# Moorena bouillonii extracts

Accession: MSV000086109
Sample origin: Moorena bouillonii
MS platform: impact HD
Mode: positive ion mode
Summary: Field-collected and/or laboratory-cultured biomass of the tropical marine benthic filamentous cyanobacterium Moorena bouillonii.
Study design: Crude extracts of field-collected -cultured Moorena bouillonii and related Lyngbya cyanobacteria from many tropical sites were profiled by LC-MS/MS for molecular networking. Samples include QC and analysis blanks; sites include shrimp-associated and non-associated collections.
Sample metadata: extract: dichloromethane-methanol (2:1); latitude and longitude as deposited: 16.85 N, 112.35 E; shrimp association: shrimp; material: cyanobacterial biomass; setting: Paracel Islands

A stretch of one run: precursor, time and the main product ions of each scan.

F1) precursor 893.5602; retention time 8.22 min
539.240 100
540.244 36
541.247 7
610.274 4
611.278 5
615.257 19
616.258 7
889.577 4
890.584 3
893.558 24

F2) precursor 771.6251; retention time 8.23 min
109.049 1
110.043 1
111.065 1
251.166 1
345.243 2
388.275 12
389.280 4
501.368 7
502.368 2
503.378 1
658.539 8
659.536 3
768.556 3
768.646 1
769.552 2
769.631 1
769.693 2
771.625 100

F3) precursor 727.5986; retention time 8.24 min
209.099 2
222.130 2
292.177 1
317.210 3
322.190 2
360.243 16
361.246 3
473.332 6
474.333 2
489.326 2
614.513 13
615.517 5
685.438 13
686.439 5
687.444 1
724.604 4
725.602 2
727.599 100

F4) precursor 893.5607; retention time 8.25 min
539.241 100
540.244 36
541.245 6
610.273 4
611.276 5
614.249 4
615.258 22
616.259 9
889.582 3
893.561 26

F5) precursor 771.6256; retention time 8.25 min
111.067 1
250.163 2
345.243 1
360.243 1
388.278 12
389.278 3
489.395 1
501.365 9
502.365 3
658.540 10
659.544 5
660.539 1
768.558 2
768.626 1
768.705 1
769.540 3
769.630 2
771.625 100

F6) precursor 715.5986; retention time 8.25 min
204.122 1
222.131 2
317.213 4
360.242 13
361.249 4
433.368 1
473.330 7
474.338 2
602.513 14
603.513 6
604.522 1
629.549 1
712.459 1
712.580 1
712.699 13
713.583 2
713.704 8
715.599 100

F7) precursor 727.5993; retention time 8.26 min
209.098 3
222.129 2
292.178 1
317.210 3
322.188 2
360.244 15
361.247 3
473.333 7
474.333 2
489.327 2
614.513 13
615.517 5
616.517 1
685.437 8
686.438 3
724.604 3
725.607 2
727.598 100

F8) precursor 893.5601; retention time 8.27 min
539.240 100
540.243 36
541.245 6
610.273 4
615.257 21
616.262 8
893.559 25

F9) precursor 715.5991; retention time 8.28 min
222.132 3
317.211 3
360.244 13
361.249 3
362.251 1
388.273 1
473.334 5
474.339 2
602.512 13
603.516 6
604.518 1
629.549 1
712.585 2
712.644 2
712.696 9
713.617 2
713.705 6
715.598 100

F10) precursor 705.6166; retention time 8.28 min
86.065 6
132.078 13
170.132 24
182.135 25
200.146 18
267.230 24
282.193 17
295.228 27
300.205 8
313.238 31
314.243 7
320.247 18
338.260 13
433.338 13
451.350 100
452.351 33
453.355 6
702.616 6

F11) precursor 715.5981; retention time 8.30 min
222.132 2
317.210 4
318.213 1
360.243 15
361.251 3
433.360 1
473.331 7
474.334 1
602.511 12
603.515 6
604.521 1
629.551 1
712.568 1
712.611 1
712.696 10
713.600 1
713.701 7
715.598 100

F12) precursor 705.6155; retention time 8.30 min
86.064 7
132.077 19
170.133 21
182.134 25
200.146 16
267.229 22
282.194 15
295.226 29
300.207 7
313.239 29
320.248 23
338.259 12
433.334 15
451.348 100
452.352 34
663.450 7
702.618 9
703.648 8

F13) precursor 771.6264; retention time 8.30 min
250.162 4
388.283 5
491.335 5
501.367 6
658.536 9
659.537 9
768.554 6
768.627 5
768.685 5
769.446 2
769.499 2
769.553 5
769.607 5
769.666 6
769.703 5
771.626 100

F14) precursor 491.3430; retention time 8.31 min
86.065 4
154.063 5
192.115 5
207.080 5
209.098 100
210.099 16
321.170 4
322.188 68
323.194 13
488.432 4
489.281 4
489.328 5
489.512 3
491.343 87

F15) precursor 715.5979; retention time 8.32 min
204.119 1
222.132 2
317.208 4
318.215 1
360.243 20
361.247 4
362.250 1
388.277 1
433.361 2
473.331 8
474.331 2
602.511 15
603.517 4
604.513 1
712.698 6
713.599 1
713.701 4
715.597 100

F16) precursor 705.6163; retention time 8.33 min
132.076 17
170.133 23
182.134 24
200.149 12
267.230 24
282.193 21
295.227 27
313.238 33
320.250 16
338.261 16
433.336 19
451.349 100
452.353 41
469.358 9
551.326 9
607.389 10
702.626 13
703.626 10

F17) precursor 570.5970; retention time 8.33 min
116.024 1
163.128 1
500.483 2
500.514 1
502.497 5
503.496 1
567.484 2
567.572 1
568.431 1
568.497 2
568.578 9
570.595 100

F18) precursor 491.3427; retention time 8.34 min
192.118 4
209.098 100
210.102 9
322.188 55
323.197 8
489.255 4
489.344 4
491.343 76

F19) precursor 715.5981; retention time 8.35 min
192.116 1
204.121 1
222.130 4
317.210 4
360.243 18
361.247 4
362.248 1
388.275 2
433.356 1
473.332 8
474.337 2
602.513 15
603.517 6
604.520 2
712.638 1
712.699 6
713.698 4
715.597 100

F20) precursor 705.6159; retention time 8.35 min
86.064 7
132.076 16
170.133 21
182.135 18
200.145 18
267.230 18
282.194 16
295.226 30
313.239 30
320.247 16
338.260 10
433.335 16
451.347 100
452.352 26
469.357 8
607.393 10
702.636 14
703.649 11

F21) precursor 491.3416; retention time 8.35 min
86.062 4
154.063 6
207.083 3
209.097 100
210.101 15
304.181 3
322.189 69
323.190 9
488.444 3
489.323 3
489.420 3
491.342 94

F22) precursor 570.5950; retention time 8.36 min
181.065 1
221.100 1
279.109 1
451.347 1
500.520 1
502.496 3
567.494 1
568.481 1
568.584 7
570.596 100

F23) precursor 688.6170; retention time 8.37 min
168.036 3
170.133 2
295.226 2
330.308 3
406.318 2
420.336 2
451.348 5
599.579 3
600.525 3
618.534 2
619.533 3
684.662 2
685.436 47
685.673 13
686.441 33
686.610 5
686.675 7
688.618 100

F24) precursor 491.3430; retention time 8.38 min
154.061 4
207.081 3
209.097 97
210.103 17
322.188 60
323.193 10
489.322 3
489.365 3
491.343 100

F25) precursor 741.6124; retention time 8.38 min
132.077 3
182.133 3
295.222 4
310.336 4
313.242 3
317.208 4
360.242 12
433.336 3
451.348 14
452.349 5
473.329 6
628.527 14
629.531 4
699.459 5
738.616 5
738.689 4
739.593 8
741.613 100

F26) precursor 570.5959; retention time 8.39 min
121.037 1
123.015 1
181.064 2
223.079 1
498.495 1
500.518 1
502.495 2
567.482 2
567.556 1
568.490 3
568.577 8
570.595 100

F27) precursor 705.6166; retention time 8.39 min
86.064 14
170.132 25
182.132 30
200.145 18
267.227 25
282.196 14
295.229 33
313.238 30
320.247 28
338.261 14
433.338 16
451.347 100
452.354 31
495.264 19
551.334 22
702.632 34
703.540 13
703.649 27

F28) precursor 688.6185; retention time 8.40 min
168.036 2
313.238 2
330.306 2
350.252 2
406.320 3
451.349 5
599.571 3
600.528 4
600.584 2
601.535 2
618.539 3
685.437 44
685.586 2
685.668 10
686.442 31
686.613 5
686.674 8
688.619 100

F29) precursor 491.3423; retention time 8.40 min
154.061 5
192.117 4
209.097 100
210.101 11
322.189 53
323.191 5
489.507 3
491.341 96

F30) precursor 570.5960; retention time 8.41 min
197.066 1
295.146 1
295.226 1
502.494 1
567.271 1
567.422 1
567.472 1
568.442 1
568.482 2
568.583 6
570.597 100

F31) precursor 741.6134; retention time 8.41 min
105.041 3
132.078 4
267.230 3
295.228 3
296.234 3
313.245 3
360.242 13
388.273 4
433.334 4
451.350 27
452.354 6
473.331 7
506.455 3
628.527 12
629.524 4
738.594 7
739.605 7
741.613 100

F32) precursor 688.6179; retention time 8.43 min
86.065 2
155.028 2
168.038 3
224.102 1
330.305 2
406.321 2
599.576 2
600.524 3
601.530 2
618.542 2
620.531 2
685.438 35
685.606 3
685.671 12
686.442 24
686.613 5
686.677 11
688.618 100

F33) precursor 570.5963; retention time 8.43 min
123.016 1
267.106 2
305.158 1
500.483 1
500.517 1
501.499 1
502.491 2
567.275 1
567.507 1
568.482 1
568.574 7
570.595 100

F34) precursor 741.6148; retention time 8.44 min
267.232 2
295.228 6
310.337 4
313.238 3
360.246 11
451.350 17
452.347 7
453.355 3
473.330 8
628.533 10
629.531 6
658.591 2
738.598 6
738.646 6
738.697 4
739.646 5
739.733 4
741.613 100

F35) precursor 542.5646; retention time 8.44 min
223.076 2
256.257 2
472.481 1
540.470 1
540.545 6
542.565 100

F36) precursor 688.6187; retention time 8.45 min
168.035 4
330.307 2
406.322 3
420.332 2
451.351 1
599.575 2
600.529 3
600.577 2
618.538 2
684.664 2
685.439 32
685.544 1
685.616 4
685.676 13
686.441 20
686.613 5
686.678 7
688.620 100

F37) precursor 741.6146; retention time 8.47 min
86.068 3
209.095 2
310.336 5
317.211 3
360.242 9
451.349 5
452.349 3
473.329 7
628.526 10
629.531 3
630.536 3
738.518 2
738.600 7
738.704 5
738.788 4
739.602 8
739.646 6
741.615 100

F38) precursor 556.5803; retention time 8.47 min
88.080 1
123.019 1
195.082 1
197.056 1
223.047 1
237.096 1
251.111 2
295.133 1
486.498 2
554.567 4
556.580 100

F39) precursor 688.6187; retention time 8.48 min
105.041 2
168.036 3
169.045 1
225.115 1
330.307 2
406.316 3
599.576 3
600.527 4
601.531 2
602.524 2
618.539 3
685.438 26
685.547 3
685.671 11
686.442 17
686.530 2
686.672 7
688.618 100

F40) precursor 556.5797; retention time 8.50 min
95.057 1
105.040 1
132.078 1
195.083 1
239.078 1
486.505 1
553.513 1
553.631 1
554.490 1
554.565 8
556.581 100

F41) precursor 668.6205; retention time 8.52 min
116.025 4
283.251 100
284.253 13
311.284 90
312.289 23
430.315 5
585.558 6
665.540 7
666.526 15
666.586 10
666.656 15
668.624 49

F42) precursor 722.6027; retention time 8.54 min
104.033 8
105.042 10
123.015 2
259.095 2
451.349 3
452.351 2
552.332 2
600.526 6
601.530 2
602.521 3
607.384 2
685.435 28
686.442 11
719.537 3
719.653 9
720.591 4
720.672 5
722.602 100

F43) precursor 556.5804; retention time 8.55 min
105.041 2
123.016 2
181.062 1
183.040 1
207.084 1
233.212 1
237.093 1
295.136 1
355.065 2
486.500 1
488.484 1
553.294 2
554.344 1
554.487 1
554.565 7
556.580 100

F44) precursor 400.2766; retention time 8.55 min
211.075 3
364.322 4
400.276 100

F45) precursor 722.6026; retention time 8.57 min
104.033 8
105.041 8
451.347 3
551.326 2
599.571 2
600.525 4
601.522 2
602.539 3
664.451 2
685.436 26
686.442 12
719.503 1
719.596 3
719.660 7
720.371 2
720.596 5
720.660 5
722.602 100

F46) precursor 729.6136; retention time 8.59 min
222.131 2
317.210 4
360.242 13
361.246 2
473.333 6
616.528 10
617.525 3
643.567 2
644.562 2
685.437 38
686.439 21
687.444 5
726.610 7
726.714 12
727.528 2
727.604 5
727.718 10
729.614 100

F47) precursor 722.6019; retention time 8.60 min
104.033 8
105.041 12
197.060 1
267.229 2
313.238 2
451.351 4
551.330 2
600.529 6
602.530 2
685.437 28
686.437 9
719.390 1
719.562 2
719.659 7
720.565 3
720.618 3
720.666 5
722.603 100

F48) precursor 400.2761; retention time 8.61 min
364.317 7
400.275 100

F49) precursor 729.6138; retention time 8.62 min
105.041 2
317.210 4
360.242 18
361.244 4
473.330 7
474.335 2
616.527 13
617.536 6
643.574 3
685.438 34
686.445 21
687.445 5
726.566 3
726.619 6
726.709 14
727.613 5
727.717 13
729.614 100

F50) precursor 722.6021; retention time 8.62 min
104.034 6
105.041 13
182.136 1
295.226 2
313.238 2
451.351 4
452.351 2
551.336 2
600.530 3
601.527 1
685.438 22
686.440 10
719.600 3
719.656 7
720.507 1
720.560 3
720.657 6
722.601 100

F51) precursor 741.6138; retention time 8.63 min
209.097 3
237.094 2
310.345 2
360.245 12
361.248 4
384.350 3
398.275 3
473.333 5
489.328 2
600.530 2
628.531 12
629.535 5
657.581 2
738.597 10
738.666 6
739.594 7
739.653 11
741.613 100

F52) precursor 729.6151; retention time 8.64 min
222.134 3
317.211 3
360.242 16
361.243 2
388.275 2
473.331 7
474.332 3
616.526 13
617.528 7
643.559 2
685.434 27
686.443 14
687.443 4
726.611 6
726.713 12
727.629 4
727.719 10
729.615 100

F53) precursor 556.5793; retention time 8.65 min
123.016 1
137.031 2
195.079 2
235.119 2
237.091 2
255.104 1
291.139 1
293.118 1
355.067 1
486.499 1
553.275 1
553.500 1
553.548 2
554.375 1
554.457 1
554.562 5
556.579 100

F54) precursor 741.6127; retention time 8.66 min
123.014 3
310.343 3
317.211 3
360.244 12
364.385 4
473.331 7
489.335 2
614.520 2
628.523 10
629.530 4
630.546 3
657.593 3
738.610 9
738.699 5
738.783 2
739.595 9
739.652 7
741.613 100

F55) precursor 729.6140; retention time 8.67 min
317.210 3
360.243 13
361.246 3
388.277 2
473.333 6
474.328 2
501.362 2
616.529 12
617.532 6
643.559 2
685.436 24
686.442 15
687.448 3
726.599 6
726.713 13
727.635 4
727.718 9
729.615 100

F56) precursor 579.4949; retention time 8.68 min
105.044 3
179.048 2
223.075 1
279.143 1
293.124 1
296.286 1
535.272 2
576.413 2
576.549 42
577.311 5
577.377 1
577.553 34
579.495 100

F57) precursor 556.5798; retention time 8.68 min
101.040 1
123.017 2
132.076 1
181.062 1
209.058 2
223.047 1
249.094 1
253.091 1
255.110 1
320.251 1
337.147 1
355.061 1
486.504 1
553.366 1
553.544 2
554.475 1
554.565 7
556.580 100

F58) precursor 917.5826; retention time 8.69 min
565.238 17
579.258 60
580.261 26
607.257 22
608.254 14
625.220 72
626.224 18
627.216 11
638.272 15
639.281 100
640.283 40
643.232 43
644.226 10
800.549 12
885.556 31
886.568 24
915.694 13
917.583 90

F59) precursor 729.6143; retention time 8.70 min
222.129 2
317.209 3
360.245 14
361.246 3
473.333 6
474.337 2
616.527 12
617.530 5
618.534 2
643.580 1
685.437 21
686.436 10
687.442 4
726.610 4
726.718 11
727.614 3
727.715 7
729.614 100

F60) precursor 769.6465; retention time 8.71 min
104.033 2
209.097 2
237.064 1
295.140 1
322.192 2
360.242 17
361.249 1
452.349 2
473.330 6
474.342 2
656.563 7
657.573 2
766.557 8
766.685 3
767.406 1
767.556 8
767.620 5
769.648 100

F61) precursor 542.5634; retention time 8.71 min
123.018 1
181.027 1
235.115 1
237.095 2
249.131 1
256.249 2
283.102 1
293.129 1
295.108 1
337.153 1
539.490 1
540.484 1
540.546 5
542.565 100

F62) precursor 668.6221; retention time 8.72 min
116.026 6
283.252 100
284.255 19
311.283 83
312.288 22
313.291 4
430.312 9
585.552 5
613.515 5
665.540 7
665.610 4
666.536 9
666.621 9
666.649 9
668.621 40

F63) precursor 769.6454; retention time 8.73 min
209.058 1
317.213 2
360.242 9
361.250 3
451.353 1
452.350 2
473.332 6
474.328 2
491.348 1
656.559 10
657.565 4
658.557 2
766.553 5
766.628 2
766.682 2
767.558 5
767.642 4
769.644 100

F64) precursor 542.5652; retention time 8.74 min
137.033 1
181.069 1
237.093 1
311.286 1
347.313 1
353.181 1
472.493 1
474.462 1
539.489 1
539.539 1
540.323 1
540.449 1
540.549 4
542.564 100

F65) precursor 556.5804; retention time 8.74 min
101.041 1
177.069 1
179.048 1
179.084 1
181.064 1
182.134 1
193.062 1
197.057 1
251.109 1
253.090 1
269.126 1
293.123 1
486.496 2
553.565 1
553.635 2
554.468 1
554.567 7
556.580 100

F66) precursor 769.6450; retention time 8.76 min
105.043 2
209.065 1
317.207 2
318.210 1
360.244 7
361.246 2
473.329 5
474.327 2
656.562 6
657.563 3
658.563 1
766.551 6
766.715 1
767.355 1
767.556 4
767.616 3
767.680 2
769.646 100

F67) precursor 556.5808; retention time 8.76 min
123.018 1
177.068 1
179.047 1
181.062 2
195.081 1
235.123 1
295.140 1
355.062 1
425.209 1
486.506 1
488.481 1
553.551 1
554.306 1
554.563 5
556.580 100

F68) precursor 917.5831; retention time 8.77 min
503.248 11
552.271 14
565.246 12
579.260 48
580.262 30
607.253 19
608.260 12
625.222 71
626.226 26
638.286 11
639.281 86
640.282 33
643.229 35
885.553 40
886.560 19
887.562 12
915.691 11
917.583 100

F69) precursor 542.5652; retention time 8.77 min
209.058 1
256.256 1
295.140 2
297.121 1
311.286 1
473.488 2
474.459 3
539.481 1
539.542 1
540.233 1
540.550 4
542.563 100

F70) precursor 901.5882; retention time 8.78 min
531.238 10
532.241 5
559.233 8
560.240 3
563.265 14
564.267 6
590.250 3
591.260 100
592.262 37
593.264 6
622.280 12
623.285 50
624.288 20
625.289 4
627.234 10
869.559 16
870.563 7
901.586 37

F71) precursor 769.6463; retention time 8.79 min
222.129 2
317.210 3
322.190 1
360.244 8
361.245 2
451.351 1
470.363 1
473.329 5
474.335 2
491.333 1
656.561 5
657.562 3
766.558 3
766.672 1
767.563 3
767.666 3
767.750 1
769.645 100

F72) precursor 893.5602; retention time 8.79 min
539.239 100
540.242 36
541.246 6
583.231 4
615.258 35
616.261 15
893.561 46

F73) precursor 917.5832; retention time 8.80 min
565.242 16
579.261 41
580.268 22
607.261 18
608.256 15
625.220 93
626.222 26
627.221 15
638.270 12
639.280 85
640.283 35
641.289 13
643.230 45
644.236 16
645.232 11
885.553 32
886.560 25
917.583 100

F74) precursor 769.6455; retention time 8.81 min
209.096 1
317.209 3
322.191 1
360.243 9
361.247 2
452.346 1
473.332 6
474.333 2
487.416 1
656.559 8
657.560 2
658.555 1
766.552 5
766.656 2
767.558 4
767.631 2
767.687 1
769.646 100
